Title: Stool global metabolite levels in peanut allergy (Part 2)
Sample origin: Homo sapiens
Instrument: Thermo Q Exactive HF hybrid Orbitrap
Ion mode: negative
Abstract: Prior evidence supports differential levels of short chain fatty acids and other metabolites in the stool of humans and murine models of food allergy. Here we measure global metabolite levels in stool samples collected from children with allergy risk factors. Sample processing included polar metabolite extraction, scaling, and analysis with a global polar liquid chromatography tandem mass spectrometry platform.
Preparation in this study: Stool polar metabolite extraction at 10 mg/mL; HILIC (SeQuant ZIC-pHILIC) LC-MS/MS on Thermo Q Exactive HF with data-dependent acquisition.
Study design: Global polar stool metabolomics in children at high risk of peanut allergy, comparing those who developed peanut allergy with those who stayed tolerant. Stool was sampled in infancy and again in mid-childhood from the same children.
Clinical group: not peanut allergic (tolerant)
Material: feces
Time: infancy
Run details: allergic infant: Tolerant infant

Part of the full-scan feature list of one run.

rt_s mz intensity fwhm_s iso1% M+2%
432 100.0393 3.9e4 14 - -
432 149.0446 3.8e4 12 - -
432 245.0299 3.6e4 15 - -
434 121.0286 1.7e5 39 - -
434 101.0234 7.3e4 23 - -
434 199.0373 7.0e4 20 - -
434 88.8243 6.3e4 7 - -
434 189.0398 5.7e4 26 - -
434 143.0341 5.0e4 9 - -
434 327.1677 4.5e4 27 - -
435 71.0127 9.3e4 7 - -
435 103.9980 4.7e4 22 - -
435 129.0185 4.1e4 12 - -
435 186.0452 3.9e4 19 - -
437 114.9353 5.8e4 20 - -
437 98.0236 5.3e4 9 - -
438 80.9639 5.2e4 6 - -
438 105.9350 4.9e4 12 - -
438 88.0396 4.7e4 12 - -
438 175.0609 4.2e4 4 - -
438 692.2254 3.8e4 10 - -
438 436.1146 3.7e4 9 - -
440 225.0070 2.1e5 35 15 -
440 352.1249 1.9e5 34 - -
440 342.1007 1.1e5 43 - -
440 187.0414 1.1e5 23 - -
440 253.1192 5.5e4 12 - -
440 94.9961 5.0e4 65 - -
440 113.0347 4.8e4 15 - -
440 91.0366 3.8e4 21 - -
440 411.1141 3.8e4 10 - -
441 93.0335 2.3e5 52 - -
441 172.0609 2.2e5 32 9 -
441 159.0293 2.2e5 34 - -
441 543.1740 2.1e5 21 29 -
441 293.1051 1.4e5 14 - -
441 87.0077 1.3e5 21 - -
441 304.6144 9.4e4 16 - -
441 203.0558 8.6e4 24 - -
441 95.9792 8.1e4 29 - -
